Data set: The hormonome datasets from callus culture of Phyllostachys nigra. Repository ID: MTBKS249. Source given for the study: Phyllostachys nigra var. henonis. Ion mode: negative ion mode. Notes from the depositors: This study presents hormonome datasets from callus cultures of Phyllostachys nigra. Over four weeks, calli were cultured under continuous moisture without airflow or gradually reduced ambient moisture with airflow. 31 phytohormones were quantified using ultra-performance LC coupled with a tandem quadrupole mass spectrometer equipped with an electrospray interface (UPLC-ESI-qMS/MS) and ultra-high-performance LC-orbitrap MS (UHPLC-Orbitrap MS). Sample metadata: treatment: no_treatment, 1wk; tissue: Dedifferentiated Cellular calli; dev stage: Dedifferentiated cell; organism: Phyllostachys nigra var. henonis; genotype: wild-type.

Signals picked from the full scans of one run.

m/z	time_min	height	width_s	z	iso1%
263.035	12.53	1.6e3	4	-	-
269.059	12.55	2.2e3	5	-	-
269.067	12.58	3.0e3	10	-	-
263.093	12.61	5.4e5	5	-	-
269.059	12.69	2.6e3	4	-	-
269.249	12.69	1.3e3	2	-	-
263.069	12.69	2.4e3	18	-	-
269.150	12.71	6.5e3	5	-	-
263.035	12.75	2.1e3	11	-	-
269.114	12.77	1.3e3	2	-	-
269.151	12.78	3.3e3	4	-	-
269.046	12.78	2.8e3	4	-	-
263.150	12.81	5.5e3	17	-	-
269.249	12.85	1.4e3	6	-	-
262.934	12.85	1.4e3	3	-	-
263.129	12.88	6.3e4	4	-	-
269.115	12.89	1.2e3	2	-	-
263.104	12.90	1.5e4	10	-	-
269.176	12.92	3.4e4	5	-	-
269.130	12.97	1.5e4	4	-	-
269.103	12.98	6.3e4	7	-	-
262.976	13.03	1.8e3	4	-	-
263.177	13.07	2.2e3	4	-	-
269.166	13.08	1.2e6	4	-	-
269.175	13.12	2.1e4	7	-	-
263.129	13.12	8.3e5	5	-	-
263.041	13.15	4.1e3	6	-	-
262.976	13.15	8.5e2	2	-	-
269.025	13.16	2.3e3	5	-	-
269.046	13.17	4.6e3	4	-	-
263.025	13.19	3.9e3	5	-	-
262.935	13.22	1.4e3	4	-	-
263.140	13.23	1.4e3	2	-	-
269.059	13.26	2.8e3	4	-	-
263.035	13.27	1.3e3	6	-	-
268.999	13.30	6.9e4	5	-	-
262.976	13.32	1.6e3	5	-	-
262.935	13.36	1.6e3	6	-	-
269.067	13.37	3.7e3	9	-	-
269.176	13.39	1.8e4	6	-	-
269.130	13.39	2.4e3	4	-	-
269.159	13.41	1.5e4	6	-	-
263.069	13.44	1.9e3	17	-	-
269.082	13.45	2.2e3	6	-	-
263.041	13.46	1.6e3	3	-	-
263.140	13.48	1.4e3	9	-	-
262.934	13.49	1.5e3	3	-	-
269.249	13.50	1.3e3	4	-	-
263.041	13.53	1.3e3	2	-	-
269.139	13.54	1.4e5	22	-	-
268.999	13.54	2.8e4	6	-	-
269.006	13.60	1.3e3	3	-	-
269.025	13.60	9.8e2	2	-	-
269.067	13.63	2.0e3	3	-	-
263.041	13.64	1.1e3	2	-	-
263.113	13.68	2.7e3	27	-	-
262.935	13.69	1.4e3	4	-	-
262.976	13.70	1.2e3	3	-	-
269.115	13.71	2.6e3	12	-	-
269.123	13.72	2.2e3	8	-	-
262.988	13.73	1.4e4	5	-	-
269.006	13.73	1.6e3	4	-	-
263.149	13.76	4.5e3	8	-	-
262.977	13.77	8.5e2	4	-	-
268.998	13.77	1.9e3	6	-	-
262.935	13.77	1.8e3	3	-	-
269.005	13.81	1.2e3	3	-	-
263.035	13.82	1.3e3	4	-	-
263.140	13.86	1.8e3	15	-	-
269.082	13.87	4.2e4	5	-	-
269.176	13.89	1.9e4	11	-	-
269.035	13.91	1.7e3	4	-	-
269.123	13.95	2.4e3	11	-	-
269.059	13.99	3.2e3	5	-	-
263.069	13.99	1.4e3	2	-	-
269.006	14.01	1.0e3	4	-	-
269.025	14.03	1.2e3	2	-	-
269.082	14.04	6.7e3	5	-	-
269.067	14.05	1.7e3	14	-	-
263.035	14.06	1.6e3	3	-	-
263.069	14.07	1.3e3	7	-	-
263.140	14.08	1.9e3	6	-	-
268.999	14.09	1.3e4	5	-	-
262.935	14.10	2.0e3	11	-	-
269.249	14.10	9.9e2	6	-	-
263.041	14.13	1.7e3	8	-	-
263.041	14.21	1.4e3	5	-	-
269.249	14.21	1.4e3	4	-	-
262.976	14.22	9.1e2	4	-	-
269.123	14.22	1.4e3	3	-	-
262.935	14.23	1.7e3	5	-	-
268.999	14.24	1.0e3	3	-	-
263.056	14.24	1.9e3	18	-	-
269.082	14.25	1.5e3	4	-	-
269.006	14.25	1.2e3	2	-	-
263.035	14.26	1.3e3	3	-	-
269.176	14.28	2.3e5	5	-	-
263.068	14.30	1.4e3	2	-	-
263.104	14.33	2.7e4	5	-	-
269.017	14.36	2.9e3	4	-	-
263.041	14.36	1.4e3	7	-	-
269.067	14.37	2.9e3	4	-	-
263.035	14.40	1.2e3	4	-	-
262.993	14.41	1.2e3	2	-	-
269.088	14.42	1.2e4	109	-	-
269.082	14.42	2.6e3	5	-	-
269.130	14.42	1.6e3	6	-	-
263.006	14.44	3.4e4	5	-	-
268.999	14.46	2.5e3	7	-	-
263.041	14.49	1.5e3	4	-	-
269.006	14.49	1.3e3	3	-	-
209.072	14.52	1.8e3	4	-	-
214.072	14.52	1.1e3	5	-	-
214.182	14.54	1.0e3	3	-	-
209.056	14.55	1.1e3	3	-	-
209.101	14.55	1.1e3	3	-	-
209.101	14.61	1.2e3	6	-	-
214.117	14.62	1.0e5	5	-	-
209.094	14.63	6.2e3	97	-	-
209.057	14.64	1.6e3	25	-	-
209.005	14.68	6.9e3	149	-	-
214.145	14.69	1.7e6	6	-	-
214.160	14.72	3.8e3	3	-	-
214.130	14.72	3.2e3	3	-	-
214.072	14.72	2.0e3	2	-	-
209.155	14.73	1.0e3	7	-	-
214.073	14.78	9.5e2	3	-	-
209.067	14.79	1.2e4	149	-	-
214.063	14.84	1.6e3	11	-	-
214.080	14.86	8.3e2	4	-	-
209.101	14.92	5.8e4	6	-	-
209.013	14.94	1.3e3	8	-	-
214.109	14.95	3.9e4	8	-	-
209.061	14.96	1.1e3	2	-	-
214.072	14.98	1.1e3	4	-	-
209.155	15.01	1.3e3	4	-	-
214.039	15.06	9.7e2	6	-	-
209.013	15.06	1.2e3	3	-	-
209.057	15.07	1.7e3	4	-	-
209.082	15.11	2.9e4	10	-	-
214.081	15.12	8.1e2	6	-	-
214.117	15.17	2.6e4	6	-	-
214.149	15.20	5.5e5	6	-	-
214.133	15.24	8.0e2	3	-	-
208.985	15.25	2.1e3	49	-	-
209.155	15.25	1.1e3	5	-	-
209.057	15.27	1.5e3	12	-	-
209.101	15.27	1.1e3	2	-	-
209.101	15.30	6.7e2	3	-	-
214.072	15.37	9.9e2	6	-	-
213.952	15.37	8.2e2	3	-	-
209.057	15.37	1.3e3	6	-	-
214.091	15.40	2.4e3	5	-	-
209.155	15.44	9.5e2	2	-	-
214.150	15.44	2.0e4	6	-	-
209.013	15.47	1.5e3	25	-	-
209.101	15.56	6.3e2	3	-	-
214.063	15.57	2.0e3	16	-	-
209.013	15.57	1.9e3	2	-	-
214.150	15.59	7.2e3	5	-	-
209.013	15.61	1.8e3	4	-	-
209.059	15.66	2.4e3	6	-	-
214.154	15.68	1.9e3	7	-	-
209.021	15.68	7.6e2	2	-	-
214.150	15.73	1.1e3	5	-	-
209.013	15.81	1.6e3	7	-	-
209.118	15.86	1.7e4	28	-	-
214.063	15.87	1.5e3	11	-	-
213.952	15.87	1.1e3	2	-	-
214.081	15.90	9.9e2	4	-	-
209.101	15.92	5.7e4	6	-	-
214.072	15.94	8.8e2	6	-	-
213.952	15.96	8.1e2	2	-	-
214.182	16.00	1.2e3	5	-	-
214.080	16.00	9.3e2	4	-	-
214.072	16.05	9.9e2	6	-	-
213.952	16.07	8.5e2	2	-	-
209.072	16.11	6.7e3	5	-	-
209.082	16.14	4.5e5	6	-	-
209.101	16.15	1.1e5	6	-	-
214.063	16.18	1.7e3	11	-	-
209.013	16.19	1.0e3	3	-	-
209.155	16.20	7.9e2	4	-	-
209.155	16.27	9.7e2	2	-	-
209.013	16.30	1.2e3	4	-	-
214.080	16.33	1.1e3	4	-	-
214.153	16.38	1.9e3	7	-	-
209.155	16.38	1.2e3	7	-	-
214.063	16.41	1.5e3	5	-	-
213.952	16.43	1.1e3	3	-	-
214.081	16.44	8.4e2	4	-	-
214.072	16.45	1.2e3	5	-	-
209.013	16.47	1.8e3	8	-	-
214.145	16.48	9.0e4	6	-	-
208.936	16.48	8.8e2	3	-	-
209.155	16.49	1.5e3	4	-	-
208.985	16.56	1.9e3	31	-	-
214.153	16.58	1.8e3	3	-	-
209.013	16.59	1.4e3	2	-	-
214.003	16.60	2.0e3	26	-	-
214.153	16.67	2.4e3	5	-	-
209.021	16.69	1.2e3	9	-	-
214.109	16.70	2.3e3	22	-	-
209.046	16.71	6.6e3	149	-	-
209.057	16.71	1.7e3	24	-	-
214.153	16.72	2.5e3	5	-	-
214.036	16.76	1.1e3	4	-	-
209.013	16.77	1.6e3	9	-	-
209.021	16.79	9.6e2	2	-	-
208.936	16.83	8.5e2	3	-	-
209.101	16.84	1.2e3	5	-	-
214.063	16.85	1.7e3	32	-	-
209.155	16.86	1.7e3	14	-	-
209.102	16.89	9.7e2	2	-	-
214.153	16.89	1.5e3	9	-	-
209.021	16.92	1.1e3	4	-	-
214.036	16.92	1.2e3	5	-	-
209.013	16.93	1.6e3	4	-	-
214.081	16.94	8.3e2	2	-	-
208.940	16.99	4.6e3	89	-	-
331.072	17.04	4.9e3	5	-	-
333.182	17.04	5.3e3	6	-	-
333.111	17.04	2.6e3	5	-	-
331.119	17.07	1.1e4	6	-	-
330.984	17.08	1.7e3	4	-	-
333.022	17.10	1.6e3	5	-	-
333.147	17.12	2.8e3	7	-	-
333.100	17.13	1.3e3	4	-	-
331.131	17.16	2.1e3	11	-	-
333.208	17.16	3.2e3	6	-	-
331.167	17.21	3.7e3	7	-	-
333.171	17.22	1.1e4	9	-	-
330.984	17.23	1.9e3	12	-	-
333.229	17.23	1.9e3	4	-	-
331.119	17.27	1.4e4	7	-	-
331.249	17.28	5.3e4	5	-	-
331.046	17.29	2.1e3	4	-	-
331.204	17.31	1.2e3	3	-	-
333.111	17.32	1.8e3	6	-	-
333.229	17.34	2.7e3	13	-	-
333.182	17.34	1.8e3	10	-	-
333.219	17.38	1.3e3	2	-	-
331.204	17.38	1.7e3	3	-	-
333.022	17.39	1.6e3	4	-	-
333.031	17.48	7.7e3	7	-	-
333.022	17.48	2.2e3	2	-	-
333.182	17.50	1.6e3	10	-	-
331.240	17.52	3.4e6	7	-	-
333.245	17.53	2.7e4	6	-	-
333.192	17.58	1.7e4	8	-	-
333.229	17.58	2.5e3	7	-	-
333.120	17.59	5.0e3	52	-	-
331.192	17.61	6.5e3	5	-	-
333.156	17.61	5.6e3	42	-	-
333.099	17.61	2.2e3	10	-	-
331.000	17.61	1.3e4	89	-	-
331.203	17.64	1.8e3	3	-	-
333.023	17.66	2.3e3	3	-	-
333.245	17.70	1.6e4	5	-	-
331.240	17.70	2.0e6	6	-	-
333.023	17.72	1.2e3	2	-	-
331.167	17.73	6.3e3	8	-	-
331.131	17.73	2.3e3	11	-	-
331.204	17.76	1.4e3	4	-	-
333.229	17.78	2.0e3	6	-	-
331.192	17.79	1.9e3	5	-	-
330.984	17.79	1.7e3	4	-	-
333.031	17.83	2.1e3	3	-	-
333.245	17.84	6.4e3	5	-	-
331.240	17.85	8.4e5	6	-	-
331.177	17.92	8.8e4	8	-	-
331.070	17.96	4.9e3	5	-	-
333.168	18.02	2.8e6	6	-	-
331.250	18.02	3.8e4	6	-	-
331.156	18.06	1.5e4	8	-	-
333.219	18.07	2.1e3	3	-	-
333.023	18.11	2.1e3	3	-	-
330.984	18.11	3.0e3	5	-	-
331.205	18.11	1.7e3	9	-	-
333.229	18.14	1.9e3	2	-	-
333.285	18.19	2.3e3	8	-	-
331.249	18.21	5.2e4	6	-	-
330.984	18.21	1.9e3	11	-	-
333.219	18.23	1.3e3	2	-	-
333.050	18.24	2.3e3	3	-	-
331.177	18.26	6.0e4	8	-	-
331.118	18.28	8.6e3	12	-	-
333.075	18.29	3.9e3	8	-	-
333.147	18.29	1.9e3	5	-	-
331.154	18.30	1.9e4	11	-	-
333.208	18.31	2.4e3	5	-	-
333.120	18.36	3.3e3	25	-	-
333.023	18.39	1.4e3	3	-	-
331.131	18.41	1.5e3	3	-	-
333.229	18.41	4.7e3	13	-	-
333.050	18.45	1.4e3	4	-	-
331.203	18.45	2.5e3	7	-	-
331.192	18.46	1.6e3	4	-	-
331.167	18.47	2.7e3	7	-	-
330.983	18.47	2.0e3	3	-	-
333.182	18.47	1.4e3	2	-	-
333.022	18.47	1.4e3	2	-	-
331.131	18.49	1.9e3	2	-	-
322.203	18.52	5.0e4	3	-	-
328.159	18.55	2.4e3	4	-	-
328.120	18.59	1.7e3	5	-	-
328.140	18.60	2.0e3	7	-	-
322.130	18.67	2.1e3	6	-	-
328.177	18.70	1.3e4	7	-	-
328.157	18.70	2.0e3	4	-	-
328.248	18.77	1.5e3	3	-	-
328.089	18.80	1.0e3	2	-	-
328.118	18.82	2.8e3	5	-	-
328.139	18.83	9.4e3	6	-	-
328.223	18.87	6.1e5	8	-	-
322.187	18.93	1.8e3	4	-	-
322.203	19.03	2.1e4	5	-	-
328.119	19.09	1.4e3	3	-	-
328.149	19.11	3.7e3	7	-	-
328.168	19.14	1.2e3	2	-	-
328.249	19.16	3.4e3	6	-	-
322.094	19.20	3.0e3	9	-	-
328.168	19.26	1.5e3	3	-	-
322.175	19.32	1.3e4	18	-	-
328.139	19.34	5.9e3	9	-	-
322.212	19.36	1.5e3	2	-	-
328.148	19.39	1.6e3	3	-	-
328.177	19.40	3.5e3	8	-	-
322.211	19.48	1.6e3	6	-	-
328.249	19.54	1.1e4	2	-	-
322.166	19.55	1.1e4	6	-	-
328.223	19.57	5.2e6	6	-	-
322.203	19.60	3.0e4	7	-	-
328.120	19.71	2.2e3	2	-	-
328.177	19.72	2.4e3	15	-	-
328.249	19.79	2.6e3	14	-	-
322.072	19.90	3.1e3	5	-	-
322.203	19.96	4.1e3	13	-	-
328.177	19.97	2.1e3	5	-	-
328.104	19.97	1.4e3	4	-	-
322.211	19.99	5.5e3	6	-	-
328.214	19.99	3.5e3	3	-	-
328.149	20.05	2.8e3	8	-	-
328.140	20.07	3.4e3	16	-	-
322.136	20.07	2.6e4	8	-	-
328.177	20.11	1.7e3	6	-	-
322.166	20.13	2.2e3	9	-	-
322.211	20.24	1.9e3	3	-	-
328.177	20.35	2.2e3	5	-	-
328.104	20.43	1.1e3	2	-	-
322.130	20.44	1.6e3	3	-	-
